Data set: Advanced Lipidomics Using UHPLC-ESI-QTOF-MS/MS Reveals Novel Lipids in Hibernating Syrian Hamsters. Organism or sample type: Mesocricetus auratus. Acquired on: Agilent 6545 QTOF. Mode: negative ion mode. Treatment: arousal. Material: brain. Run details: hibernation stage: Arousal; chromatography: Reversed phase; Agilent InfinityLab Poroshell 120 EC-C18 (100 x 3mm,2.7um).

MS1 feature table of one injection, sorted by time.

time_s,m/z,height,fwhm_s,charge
390,830.493,1.2e3,14,1
391,838.559,1.1e3,8,1
391,773.529,9.6e2,8,1
391,809.516,1.9e3,6,-
391,892.510,1.6e3,6,1
391,983.993,1.2e3,36,1
392,454.397,1.1e3,31,-
394,551.012,1.2e3,59,-
394,767.497,9.8e2,4,-
394,871.533,2.5e3,6,1
396,970.554,2.0e3,6,1
396,788.526,9.0e2,4,1
396,1052.557,8.0e2,6,1
396,848.555,2.3e3,7,1
396,170.832,1.2e3,54,-
396,992.533,8.8e2,5,1
397,468.281,2.4e3,27,-
397,625.461,1.1e3,6,1
397,471.000,8.1e2,35,-
397,1074.535,8.0e2,5,1
397,759.498,1.0e3,9,-
397,843.537,9.7e2,7,1
397,867.537,8.0e2,7,1
398,803.523,1.1e3,7,1
400,736.491,4.7e3,6,1
400,453.394,2.6e3,42,-
400,818.494,1.4e3,5,1
400,874.570,9.4e2,8,1
401,168.971,4.7e3,59,-
402,808.513,2.1e3,5,-
402,836.523,1.6e3,5,1
402,709.481,1.4e3,6,-
403,793.513,1.6e3,7,1
403,773.532,1.0e3,8,1
404,710.483,8.1e2,6,-
404,806.496,8.5e2,19,1
405,814.551,8.8e2,11,1
405,786.507,5.4e3,6,1
406,869.552,1.7e3,7,1
406,868.510,1.2e3,6,1
